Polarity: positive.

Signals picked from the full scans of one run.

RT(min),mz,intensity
17.07,588.552,3.6e1
17.07,642.608,3.5e1
17.07,570.498,2.9e1
17.07,551.523,2.7e1
17.08,589.554,4.2e1
17.08,593.583,3.3e1
17.08,631.588,2.6e1
17.08,720.713,2.6e1
17.08,250.179,2.6e1
17.08,532.489,2.0e1
17.08,518.472,1.9e1
17.08,149.936,1.4e1
17.08,749.733,1.1e1
17.09,548.526,4.0e1
17.09,635.628,3.5e1
17.09,698.655,2.4e1
17.09,503.437,2.3e1
17.09,716.667,2.1e1
17.09,509.491,1.9e1
17.09,498.516,1.7e1
17.09,733.721,1.7e1
17.09,481.457,1.6e1
17.09,489.419,1.5e1
17.09,490.447,1.4e1
17.09,355.282,1.3e1
17.09,111.024,1.1e1
17.09,107.968,7.1e0
17.10,549.513,3.7e1
17.10,226.956,2.8e1
17.10,587.525,2.5e1
17.10,655.576,1.8e1
17.10,742.714,1.8e1
17.10,514.540,1.6e1
17.10,171.152,1.2e1
17.11,526.539,3.2e1
17.11,575.531,2.5e1
17.11,710.671,2.0e1
17.11,653.677,1.9e1
17.11,715.670,1.9e1
17.11,726.702,1.6e1
17.11,111.019,1.4e1
17.11,149.032,1.2e1
17.11,124.091,1.1e1
17.12,553.546,4.5e1
17.12,562.533,4.4e1
17.12,112.085,1.5e1
17.12,722.769,1.4e1
17.12,480.431,1.1e1
17.12,678.686,4.3e1
17.12,524.517,4.3e1
17.12,649.647,3.6e1
17.12,718.692,2.6e1
17.12,217.109,2.5e1
17.12,682.644,2.3e1
17.12,730.711,2.2e1
17.12,735.745,1.4e1
17.13,686.454,4.4e1
17.13,732.729,2.7e1
17.13,520.490,2.7e1
17.13,494.469,2.7e1
17.13,523.498,2.6e1
17.13,331.213,1.3e1
17.13,482.827,7.1e0
17.14,591.555,4.4e1
17.14,692.708,3.7e1
17.14,559.492,2.6e1
17.14,687.659,2.0e1
17.14,703.694,1.9e1
17.14,170.099,1.5e1
17.14,528.442,1.1e1
17.14,772.748,8.1e0
17.15,588.550,4.6e1
17.15,666.682,4.4e1
17.15,569.474,2.0e1
17.15,705.735,1.7e1
17.16,536.524,4.3e1
17.16,630.583,4.3e1
17.16,628.573,4.2e1
17.16,537.515,3.5e1
17.16,570.592,2.9e1
17.16,573.519,2.7e1
17.16,438.396,2.0e1
17.16,130.162,1.1e1
17.17,619.599,4.0e1
17.17,603.562,4.0e1
17.17,702.682,3.5e1
17.17,645.601,3.1e1
17.17,391.289,2.7e1
17.17,586.527,2.6e1
17.17,487.374,2.5e1
17.17,675.667,2.4e1
17.17,504.458,1.7e1
17.17,526.432,1.7e1
17.17,710.528,1.5e1
17.17,745.725,1.2e1
17.17,652.678,4.7e1
17.17,600.546,3.7e1
17.17,561.511,3.5e1
17.17,545.469,2.8e1
17.17,546.511,2.5e1
17.17,529.418,1.3e1
17.17,475.391,9.1e0
17.18,672.640,4.5e1
17.18,146.984,4.3e1
17.18,522.500,4.1e1
17.18,605.584,4.1e1
17.18,419.318,3.2e1
17.18,226.958,3.2e1
17.18,698.227,2.9e1
17.18,136.023,2.3e1
17.18,465.416,1.3e1
17.19,633.603,3.6e1
17.19,535.497,2.9e1
17.19,518.464,2.0e1
17.20,637.637,3.1e1
17.20,663.664,2.9e1
17.20,722.740,2.0e1
17.20,684.613,2.0e1
17.20,479.432,1.8e1
17.21,574.533,3.7e1
17.21,443.328,3.0e1
17.21,542.568,2.5e1
17.21,507.463,2.1e1
17.21,490.437,1.0e1
17.22,579.559,4.2e1
17.22,570.603,2.6e1
17.22,495.459,1.9e1
17.22,700.215,1.3e1
17.22,440.432,8.7e0
17.22,609.606,4.4e1
17.22,549.521,3.6e1
17.22,391.282,2.4e1
17.23,635.622,4.0e1
17.23,698.647,2.5e1
17.23,399.313,2.4e1
17.23,105.958,1.3e1
17.23,147.933,9.1e0
17.24,672.635,4.5e1
17.24,534.502,3.5e1
17.24,544.470,1.8e1
17.24,355.287,1.7e1
17.24,477.401,1.3e1
17.25,510.498,3.8e1
17.25,587.524,3.2e1
17.25,158.969,2.7e1
17.25,508.491,2.6e1
17.25,493.437,1.9e1
17.25,555.459,1.4e1
17.25,483.458,1.3e1
17.26,539.544,2.7e1
17.26,443.337,2.2e1
17.26,124.090,1.3e1
17.26,456.456,8.1e0
17.27,548.517,4.7e1
17.27,551.525,3.6e1
17.27,510.507,3.3e1
17.27,339.346,3.0e1
17.27,572.512,2.4e1
17.27,419.316,2.0e1
17.27,724.678,1.9e1
17.28,273.173,3.8e1
17.28,560.514,3.6e1
17.28,654.599,3.0e1
17.28,684.621,2.6e1
17.28,495.468,2.5e1
17.28,521.485,2.4e1
17.28,527.556,1.3e1
17.28,770.745,1.1e1
17.28,526.533,4.1e1
17.28,705.675,2.4e1
17.28,511.499,1.9e1
17.28,657.633,1.6e1
17.29,575.525,3.8e1
17.29,542.564,2.2e1
17.29,507.462,1.9e1
17.29,304.981,1.1e1
17.30,704.682,3.3e1
17.30,539.526,3.0e1
17.30,720.707,2.8e1
17.30,517.433,2.0e1
17.30,516.452,1.5e1
17.30,671.653,1.5e1
17.31,589.546,3.7e1
17.31,546.494,3.2e1
17.31,523.495,3.1e1
17.31,112.088,2.5e1
17.31,702.569,1.4e1
17.31,758.758,1.2e1
17.31,408.356,1.1e1
17.31,686.219,9.1e0
17.32,674.651,4.6e1
17.32,536.512,3.9e1
17.32,136.027,2.3e1
17.32,497.486,1.8e1
17.32,498.506,1.8e1
17.33,517.455,2.2e1
17.33,505.456,2.1e1
17.33,492.452,1.8e1
17.33,170.098,1.6e1
17.33,250.175,1.6e1
17.33,197.984,1.0e1
17.33,182.193,4.3e1
17.33,651.630,3.5e1
17.33,635.636,3.5e1
17.33,527.425,1.5e1
17.33,463.392,1.3e1
17.34,577.556,4.3e1
17.34,549.510,3.7e1
17.35,331.210,1.3e1
17.35,725.669,1.2e1
17.36,226.956,3.9e1
17.36,656.610,3.2e1
17.36,586.522,3.1e1
17.36,158.964,2.6e1
17.36,486.510,1.1e1
17.37,591.561,4.2e1
17.37,589.546,3.9e1
17.37,617.569,3.8e1
17.37,524.509,3.6e1
17.38,637.649,3.7e1
17.38,663.661,3.5e1
17.38,615.558,2.8e1
17.38,625.642,2.6e1
17.38,532.485,2.5e1
17.38,584.623,2.1e1
17.39,574.517,3.4e1
17.39,661.623,3.0e1
17.39,597.620,3.0e1
17.39,621.608,4.6e1
17.39,565.547,4.2e1
17.39,577.541,3.9e1
17.39,563.528,3.8e1
17.39,628.570,3.8e1
17.39,601.536,3.7e1
17.39,136.026,2.5e1
17.39,505.442,2.2e1
17.39,671.614,2.0e1
17.39,391.292,2.0e1
17.39,406.339,1.8e1
17.39,750.522,1.2e1
17.40,605.577,4.3e1
17.40,573.508,3.4e1
17.40,600.544,3.3e1
17.40,684.637,3.0e1
17.40,571.480,2.9e1
17.40,655.604,2.8e1
17.40,691.689,2.0e1
17.40,611.644,2.0e1
17.40,745.718,1.8e1
17.40,441.316,1.5e1
17.40,449.382,1.3e1
17.40,743.714,1.0e1
17.40,124.094,9.5e0
17.40,472.482,6.1e0
17.41,522.506,3.6e1
17.41,503.445,1.3e1
17.41,806.761,9.1e0
17.41,352.810,7.1e0
17.42,536.520,4.4e1
17.42,549.518,3.5e1
17.42,537.523,3.2e1
17.42,584.504,2.3e1
17.42,494.481,1.6e1
17.42,485.489,9.9e0
17.43,688.654,4.2e1
17.43,146.981,4.1e1
17.43,523.500,3.2e1
17.43,730.709,2.6e1
17.43,584.516,2.3e1
17.43,467.438,1.2e1
17.44,631.605,2.8e1
17.44,716.688,2.5e1
17.44,717.706,2.0e1
17.44,719.726,1.6e1
17.44,652.678,3.9e1
17.44,273.173,3.6e1
17.44,560.516,3.4e1
17.44,574.539,3.3e1
17.44,546.494,3.2e1
17.44,545.479,3.1e1
17.44,129.989,2.1e1
17.44,745.731,1.6e1
17.44,697.631,1.4e1
17.45,561.513,3.8e1
17.45,521.475,3.5e1
17.45,706.701,3.2e1
17.45,642.590,2.9e1
17.45,710.644,2.0e1
17.45,465.422,1.3e1
17.45,430.899,7.1e0
17.46,686.652,3.7e1
17.46,640.621,3.5e1
17.46,559.502,3.0e1
17.46,217.107,2.7e1
17.46,720.732,2.1e1
17.46,484.488,1.5e1
17.46,149.024,9.1e0
17.47,522.497,3.9e1
17.47,575.532,3.5e1
17.47,519.457,3.3e1
17.47,541.555,1.9e1
17.48,273.170,3.6e1
17.48,572.515,2.6e1
17.48,696.646,2.5e1
17.48,452.405,1.5e1
17.48,733.749,1.2e1
17.48,304.975,9.1e0
17.49,674.661,4.7e1
17.49,614.553,4.1e1
17.49,605.570,3.8e1
17.49,574.530,3.7e1
17.49,539.526,3.5e1
17.49,547.486,3.4e1
17.49,691.680,2.7e1
17.49,586.538,2.7e1
17.49,265.970,2.5e1
17.49,518.469,2.0e1
17.49,756.720,1.9e1
17.50,644.608,4.5e1
17.50,665.679,2.3e1
17.50,111.020,1.1e1
17.50,577.539,4.7e1
17.50,526.529,4.4e1
17.50,587.529,3.6e1
17.50,102.094,2.4e1
17.50,626.667,2.2e1
17.50,147.936,1.8e1
17.50,503.435,1.6e1
17.50,767.731,1.4e1
17.51,619.592,4.5e1
17.51,633.599,4.3e1
17.51,635.633,2.8e1
17.51,661.650,2.7e1
17.51,740.671,1.2e1
17.51,502.432,1.2e1
17.52,533.479,3.8e1
17.52,534.502,3.4e1
17.52,508.481,2.9e1
17.52,467.433,1.1e1
17.53,692.692,4.3e1
17.53,575.525,3.1e1
17.53,732.712,2.4e1
17.53,557.483,1.9e1
17.53,102.087,1.6e1
17.53,257.138,7.9e0
17.54,658.623,3.9e1
17.54,560.512,3.7e1
17.54,273.169,3.2e1
17.54,217.110,2.4e1
17.55,690.685,4.0e1
17.55,670.632,2.7e1
17.55,534.492,4.2e1
17.55,603.564,3.4e1
17.55,585.512,3.0e1
17.55,510.509,2.9e1
17.55,702.671,2.9e1
17.55,521.474,2.5e1
17.55,675.671,2.2e1
17.55,129.993,2.2e1
17.55,505.459,1.8e1
17.56,673.640,3.4e1
17.56,714.675,2.8e1
17.56,496.485,2.6e1
17.56,571.483,2.5e1
17.56,768.694,1.1e1
17.57,588.545,4.4e1
17.57,577.547,3.7e1
17.57,539.536,2.8e1
17.57,718.715,2.7e1
17.57,570.597,2.5e1
17.57,529.450,2.3e1
17.57,758.751,1.2e1
17.58,128.145,3.7e1
17.58,677.663,2.9e1
17.58,112.089,2.7e1
17.58,528.535,2.6e1
17.58,657.603,1.8e1
17.58,406.334,1.6e1
17.58,359.250,1.1e1
17.59,102.091,2.4e1
17.59,149.934,1.0e1
17.60,548.511,4.5e1
17.60,732.720,3.1e1
17.60,326.879,2.1e1
17.60,555.565,2.0e1
17.60,136.025,1.6e1
17.61,644.617,4.7e1
17.61,661.636,3.1e1
17.61,543.469,1.8e1
17.61,745.724,1.4e1
17.61,443.332,1.4e1
17.61,672.635,4.5e1
17.61,605.579,4.3e1
17.61,129.990,3.3e1
17.61,726.678,2.2e1
17.61,141.141,1.8e1
17.61,715.689,1.5e1
17.62,537.523,2.9e1
17.62,517.446,2.2e1
17.63,589.547,4.2e1
